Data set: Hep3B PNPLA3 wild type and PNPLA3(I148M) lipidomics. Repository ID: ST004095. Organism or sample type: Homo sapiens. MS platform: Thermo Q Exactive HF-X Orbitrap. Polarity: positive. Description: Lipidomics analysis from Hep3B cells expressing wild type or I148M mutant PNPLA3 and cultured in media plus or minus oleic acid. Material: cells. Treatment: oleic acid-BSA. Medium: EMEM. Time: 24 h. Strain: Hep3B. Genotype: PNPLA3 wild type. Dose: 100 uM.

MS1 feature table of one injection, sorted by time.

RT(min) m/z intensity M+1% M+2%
15.72 821.6498 1.0e6 - -
15.74 1646.3399 5.2e5 - -
15.75 814.7585 2.1e6 - -
15.75 819.6932 1.2e6 54 -
15.75 214.4173 8.6e5 - -
15.75 671.6358 7.3e5 - -
15.75 688.6622 7.2e5 - -
15.75 527.4346 6.6e5 - -
15.75 858.7227 6.4e5 - -
15.75 813.2415 5.7e5 - -
15.75 809.5856 5.3e5 - -
15.76 748.6208 5.0e6 44 -
15.76 774.6371 2.8e6 - -
15.76 1626.3627 2.1e6 108 64
15.76 814.6199 1.5e6 - -
15.76 806.9328 1.5e6 - -
15.76 820.5189 1.4e6 52 -
15.76 795.6730 1.2e6 48 -
15.76 833.1592 1.0e6 - -
15.76 1231.5131 9.7e5 - -
15.76 917.6820 9.6e5 39 -
15.76 814.1262 7.1e5 - -
15.76 783.5711 6.7e5 - -
15.76 203.4232 6.4e5 - -
15.76 703.5394 6.4e5 - -
15.76 541.4501 5.2e5 - -
15.76 867.1533 5.2e5 - -
15.76 798.5965 5.0e5 - -
15.78 903.6530 1.5e6 64 -
15.78 1648.3458 1.3e6 110 54
15.78 836.1689 1.2e6 - -
15.78 203.4172 1.1e6 - -
15.78 897.6349 1.0e6 52 -
15.78 971.6409 9.6e5 - -
15.78 853.6423 9.3e5 - -
15.78 1242.0030 8.4e5 125 -
15.78 203.6680 5.6e5 - -
15.80 813.7732 3.3e6 60 -
15.80 813.5673 1.2e6 51 -
15.80 857.7196 1.2e6 - -
15.80 446.8326 8.8e5 44 -
15.80 1232.0174 6.4e5 - -
15.80 825.1729 6.4e5 - -
15.81 813.7546 3.3e6 - -
15.81 916.6769 1.6e6 - -
15.81 426.3190 1.1e6 54 -
15.81 750.6275 6.5e5 - -
15.81 688.5857 5.0e5 - -
15.83 659.5968 2.1e6 42 -
15.83 822.5971 2.0e6 54 -
15.83 633.5803 1.8e6 38 -
15.83 796.5833 1.7e6 40 -
15.83 775.6406 1.4e6 - -
15.83 1587.2786 1.3e6 74 38
15.83 939.8459 1.3e6 61 41
15.83 814.1064 7.7e5 61 -
15.83 1444.2032 6.7e5 - -
15.84 1613.2896 1.2e6 105 56
15.84 818.6043 5.1e5 - -
15.85 1372.9035 5.9e5 80 -
15.87 652.5871 1.8e6 53 -
15.87 669.5979 1.1e6 - -
15.87 1470.2162 7.4e5 94 37
15.89 642.5788 6.2e6 59 8
15.89 1122.7870 4.5e6 72 26
15.89 848.6143 2.8e6 54 -
15.89 664.5873 2.8e6 - -
15.89 690.6030 2.5e6 61 16
15.89 657.5429 1.6e6 - -
15.89 1355.8787 1.5e6 77 48
15.89 820.5085 1.5e6 - -
15.89 806.9433 1.4e6 - -
15.89 658.5488 1.4e6 32 -
15.89 664.6354 1.3e6 - -
15.89 629.6059 1.1e6 - -
15.89 1144.7680 8.5e5 58 -
15.89 1139.8118 7.9e5 82 -
15.89 807.9352 7.8e5 - -
15.89 821.5235 7.7e5 - -
15.89 673.5203 5.1e5 - -
15.89 1455.2525 5.1e5 - -
15.89 647.5605 4.8e5 - -
15.90 669.5432 2.0e6 54 -
15.90 695.5589 1.2e6 62 -
15.90 685.5165 8.5e5 - -
15.90 711.5322 6.3e5 - -
15.90 1445.2067 5.7e5 - -
15.91 784.6656 7.3e6 53 12
15.91 872.6400 2.6e6 49 -
15.91 806.6479 2.4e6 56 13
15.91 766.6546 2.4e6 56 -
15.91 631.5268 1.4e6 45 -
15.91 748.5840 1.2e6 60 -
15.91 339.2890 8.4e5 - -
15.91 647.5009 5.6e5 - -
15.93 626.5712 1.2e6 39 -
15.93 827.6332 1.1e6 - -
15.95 716.6180 5.2e6 50 9
15.95 737.5469 1.1e6 58 -
15.96 838.6293 3.3e6 - -
15.96 721.5738 2.6e6 44 -
15.96 1178.8138 5.1e5 81 -
15.96 812.6670 4.8e5 - -
16.00 864.6453 2.7e6 51 -
16.00 839.6332 1.8e6 - -
16.00 890.6617 5.2e5 - -
16.00 781.2474 5.0e5 - -
16.00 794.1697 4.9e5 - -
16.02 824.6517 3.9e6 50 10
16.02 876.6452 1.2e6 83 -
16.02 214.4138 5.6e5 - -
16.03 839.6997 5.3e6 65 18
16.05 861.6836 6.1e5 79 -
16.08 850.6683 3.1e6 48 -
16.09 820.6027 5.6e5 - -
16.11 892.6785 2.6e6 60 20
16.12 648.6278 1.0e6 - -
16.12 852.6790 5.0e5 - -
16.14 616.6030 7.0e6 45 11
16.14 1339.8820 5.6e6 76 34
16.14 593.5976 4.6e6 45 9
16.14 1356.9084 3.2e6 95 37
16.14 678.6502 2.1e6 39 -
16.14 1361.8637 1.9e6 86 37
16.14 672.5680 7.8e5 55 -
16.14 670.6081 6.2e5 50 -
16.14 960.7341 5.6e5 41 -
16.15 790.6305 6.2e6 57 11
16.15 846.6246 2.2e6 50 -
16.15 707.6056 1.8e6 - -
16.15 615.5796 1.1e6 - -
16.15 870.6852 4.8e5 - -
16.17 646.6119 1.0e6 47 -
16.17 664.6216 9.1e5 - -
16.17 832.6633 7.8e5 56 -
16.17 794.6058 5.4e5 - -
16.18 810.6837 1.2e6 73 -
16.18 716.6226 5.0e5 - -
16.20 1152.7976 5.3e6 62 23
16.20 1174.7794 6.4e5 84 -
16.21 868.6782 2.3e6 58 -
16.21 690.6027 1.1e6 63 20
16.21 695.5584 1.0e6 50 -
16.21 743.6388 6.0e5 - -
16.23 742.6342 7.1e5 - -
16.24 707.4906 7.5e5 - -
16.24 1162.8178 6.7e5 67 -
16.26 669.5427 1.7e6 44 -
16.26 664.5874 1.5e6 - -
16.26 685.5175 6.8e5 45 -
16.26 747.6630 6.7e5 - -
16.26 760.6929 6.2e5 - -
16.27 1027.9124 1.3e6 79 -
16.27 799.6333 6.9e5 - -
16.30 819.6848 2.2e6 51 20
16.30 813.5980 1.3e6 31 -
16.32 792.6714 6.3e6 65 23
16.32 797.6261 4.6e6 52 -
16.32 729.6599 2.7e6 46 -
16.32 1005.8558 1.2e6 - -
16.32 857.6835 8.4e5 50 -
16.32 739.5717 6.1e5 58 -
16.33 980.2779 6.8e6 89 81
16.33 766.6552 2.7e6 61 17
16.33 771.6105 2.0e6 51 19
16.33 493.3883 9.8e5 38 -
16.33 682.6115 8.7e5 - -
16.33 660.6288 8.6e5 47 -
16.33 1007.2888 7.6e5 - -
16.33 642.6192 6.6e5 44 -
16.35 630.5792 1.2e6 43 -
16.35 608.5975 1.2e6 52 -
16.35 1008.2891 8.6e5 88 57
16.35 879.7402 5.5e5 62 -
16.35 831.6656 5.1e5 - -
16.36 986.8850 6.4e5 - -
16.36 866.6622 6.4e5 - -
16.38 508.5452 1.1e6 32 -
16.38 876.8015 7.2e5 - -
16.39 990.7448 1.4e6 55 20
16.39 721.5776 5.1e5 - -
16.41 590.5868 1.2e6 51 -
16.42 939.8484 3.5e6 65 28
16.42 956.8749 7.3e5 64 -
16.44 852.6438 1.4e6 47 -
16.44 817.7020 9.8e5 - -
16.44 919.8798 6.3e5 84 -
16.46 1294.1117 7.3e6 90 40
16.46 313.2734 5.0e6 18 -
16.46 606.5533 2.1e6 - -
16.46 623.5607 4.8e5 - -
16.47 1153.8294 5.7e6 68 28
16.47 1158.7847 3.3e6 55 22
16.47 1289.1570 2.0e6 85 36
16.47 632.6331 1.8e6 38 -
16.47 1177.8299 7.2e5 75 -
16.47 1310.0854 6.1e5 110 51
16.49 1315.1719 3.1e6 95 42
16.49 649.5765 2.8e6 37 10
16.49 832.6213 2.4e6 48 -
16.49 699.6034 1.9e6 - -
16.49 1118.7913 1.7e6 57 26
16.49 693.6138 1.3e6 38 -
16.49 1336.1006 1.2e6 79 -
16.49 722.6293 7.3e5 38 -
16.49 716.6199 6.9e5 - -
16.49 703.6543 5.8e5 - -
16.50 214.4176 5.7e5 - -
16.50 739.5439 5.6e5 - -
16.50 862.6300 5.0e5 81 -
16.52 648.6281 2.9e6 46 17
16.52 630.6180 2.2e6 53 -
16.52 670.6074 1.2e6 - -
16.52 537.5353 9.5e5 - -
16.53 616.6025 4.6e6 46 14
16.53 798.6813 3.9e6 57 13
16.53 614.5715 3.3e6 42 7
16.53 579.5344 1.3e6 55 -
16.53 780.6707 1.2e6 45 -
16.53 820.6612 9.3e5 46 -
16.55 634.6130 5.4e6 50 17
16.55 605.5500 4.5e6 - -
16.55 619.5269 2.9e6 40 8
16.55 1242.0808 2.2e6 87 46
16.55 656.5950 2.2e6 - -
16.55 635.5009 8.3e5 49 -
16.55 1263.1413 7.6e5 83 47
16.55 607.5567 5.2e5 - -
16.56 341.3049 5.0e6 22 -
16.56 661.5165 4.2e6 41 17
16.56 1268.0961 4.0e6 84 40
16.56 902.8167 1.1e6 73 -
16.56 965.8634 8.7e5 55 -
16.56 876.8011 8.2e5 87 -
16.56 678.6504 5.7e5 - -
16.59 606.6181 9.5e5 31 -
16.61 732.5891 8.2e5 50 -
16.62 826.6302 6.8e5 53 -
16.64 692.6183 1.7e6 49 -
16.64 697.5737 1.2e6 46 -
16.65 758.6057 1.7e6 47 -
16.65 602.5844 6.4e5 - -
16.67 580.6024 3.5e6 44 11
16.68 684.6503 6.0e5 - -
16.70 686.5847 4.4e6 42 16
16.70 654.6135 2.9e6 51 12
16.70 1280.2566 1.1e6 87 51
16.70 706.6814 9.1e5 - -
16.70 707.7026 8.5e5 49 -
16.70 654.6370 5.0e5 - -
16.72 1318.2323 6.8e6 91 42
16.72 1296.2507 3.6e6 79 38
16.72 612.6076 3.1e6 48 15
16.72 676.6711 2.9e6 42 10
16.72 974.7498 2.2e6 64 24
16.72 1302.2405 1.5e6 91 42
16.72 264.2683 1.5e6 19 -
16.72 684.6116 1.4e6 - -
16.72 600.6074 5.5e5 - -
16.73 874.6683 5.8e5 75 -
16.73 214.4145 5.5e5 - -
16.73 777.7798 5.5e5 - -
16.74 856.6784 6.1e5 - -
16.76 808.6209 1.6e6 55 11
16.76 985.9081 1.5e6 36 -
16.76 838.6307 1.3e6 57 24
16.76 1026.9487 7.0e5 - -
16.78 1011.9169 2.2e6 81 -
16.78 989.8619 1.8e6 63 22
16.78 1025.9346 5.0e5 - -
16.79 947.9110 3.5e6 68 23
16.79 810.6817 5.6e5 - -
16.84 823.6663 1.7e6 52 -
16.84 838.7104 5.4e5 - -
16.87 628.5996 2.8e6 47 -
16.87 650.6562 2.1e6 38 -
16.87 634.6133 5.7e5 31 29
16.88 666.6525 3.4e6 38 10
16.88 660.5687 1.4e6 40 -
16.88 760.6915 8.3e5 - -
16.88 586.5921 7.9e5 39 -
16.88 1266.2016 5.0e5 123 -
16.90 674.6447 1.3e6 54 -
16.90 656.6334 8.7e5 45 -
16.91 802.6326 2.2e6 60 -
16.91 696.6255 1.0e6 36 -
16.91 714.6885 7.0e5 42 -
16.91 697.6616 6.6e5 48 -
16.91 671.5584 5.6e5 55 -
16.95 1054.2963 3.1e6 98 96
16.95 1081.3069 5.0e5 89 87
16.98 746.6577 3.0e6 - -
16.98 850.6289 1.3e6 48 15
16.98 1102.8042 9.2e5 67 27
16.98 825.6574 5.7e5 - -
16.99 662.6445 1.2e6 - -
16.99 644.6334 1.1e6 53 -
16.99 800.6507 8.8e5 - -
16.99 820.7032 7.6e5 82 28
16.99 826.6673 6.6e5 - -
16.99 636.6290 5.7e5 - -
17.03 708.6099 1.3e6 44 -
17.04 751.5636 6.6e5 58 -
17.06 876.6469 2.3e6 66 33
17.08 834.6789 3.5e6 53 17
17.08 794.6865 3.0e6 50 12
17.10 776.6157 8.1e5 44 -
17.12 841.7162 6.7e6 - -
17.12 692.6662 4.6e6 43 12
17.12 686.5852 1.8e6 50 14
17.12 876.6853 1.3e6 57 -
17.12 1318.2322 9.2e5 90 -
17.12 612.6081 7.0e5 47 -
17.12 654.6383 6.8e5 40 -
17.12 620.6344 5.8e5 50 -
17.13 383.3306 5.9e5 - -
17.13 986.8824 5.1e5 - -
17.16 842.7192 3.7e6 32 -
17.16 824.6137 7.6e5 51 -
17.21 1028.7891 6.1e5 70 27
17.22 644.6341 1.5e6 55 -
17.24 662.6446 2.0e6 52 20
17.24 727.5634 9.4e5 50 16
17.24 646.6492 6.9e5 60 -
17.25 624.6289 1.1e6 38 -
17.25 896.7088 5.3e5 73 -
17.25 825.6568 5.0e5 - -
17.27 820.7037 6.4e5 70 -
17.29 844.6785 6.9e6 50 24
17.29 776.6524 2.1e6 44 15
17.30 730.6606 1.1e6 - -
17.30 650.6424 7.2e5 60 -
17.32 892.6749 5.1e5 67 -
17.33 847.6770 7.8e5 - -
17.33 878.6592 6.4e5 64 -
17.35 1011.9170 5.7e6 69 26
17.35 984.9050 4.5e6 76 -
17.35 989.8613 3.9e6 74 26
17.35 838.6852 3.7e6 30 -
17.35 802.6713 1.4e6 57 -
17.35 1026.9454 1.3e6 37 -
17.35 1025.9325 9.7e5 - -
17.35 384.3254 7.7e5 - -
17.35 698.6082 7.3e5 - -
17.36 947.9111 5.8e6 65 20
17.36 246.1012 1.3e6 - -
17.36 991.9497 5.4e5 62 -
17.36 905.6697 4.9e5 - -
17.38 701.5483 1.1e6 - -
17.38 703.5676 1.0e6 50 -
17.38 696.5928 7.4e5 45 -
17.39 852.6841 3.1e6 48 -
17.39 369.3513 1.8e6 31 -
17.39 874.6553 8.8e5 - -
17.39 808.9313 5.2e5 - -
17.39 822.5526 5.0e5 - -
17.41 620.6336 4.8e6 45 14
17.41 642.6157 1.1e6 50 -
17.41 234.0971 8.4e5 - -
17.41 664.6712 7.3e5 - -
17.42 658.6115 7.6e6 47 12
17.42 680.6665 1.8e6 - -
17.42 797.6895 5.5e5 44 -
17.45 1129.3164 1.9e6 95 60
17.45 1128.3149 1.6e6 - -
17.45 269.2262 1.0e6 - -
17.47 828.6458 9.0e5 39 -
17.47 878.6993 7.1e5 - -
17.48 1310.1682 2.3e6 107 43
17.48 1288.1124 1.9e6 79 38
17.48 673.5740 1.6e6 62 -
17.48 669.6260 1.3e6 36 -
17.48 818.6620 9.0e5 - -
17.50 1283.1574 6.9e6 94 43
17.50 694.6342 5.6e6 50 15
17.50 699.5897 4.4e6 43 -
17.50 1246.1617 2.6e6 87 40
17.50 715.5628 1.4e6 - -
17.50 395.3519 1.1e6 29 -
17.50 339.2892 1.0e6 - -
17.50 1325.1947 6.7e5 67 36
17.51 867.7033 1.2e6 59 -
17.51 834.7177 1.1e6 51 -
17.51 659.5969 8.6e5 55 -
17.53 725.6095 8.6e5 - -
17.53 720.6514 7.3e5 43 -
17.53 840.6797 5.7e5 - -
17.54 860.7335 1.3e6 76 -
17.54 886.7492 1.3e6 - -
17.54 891.7046 1.2e6 58 -
17.54 865.6895 1.2e6 47 -
17.54 887.7486 1.2e6 - -
17.54 724.6592 6.4e5 51 -
17.54 383.3307 5.5e5 - -
17.54 819.6658 5.0e5 35 -
17.56 913.7623 6.8e5 - -
17.56 995.9110 6.2e5 82 26
17.59 656.6316 4.5e6 41 -
17.59 678.6873 2.6e6 43 12
17.59 810.7183 6.2e5 52 -
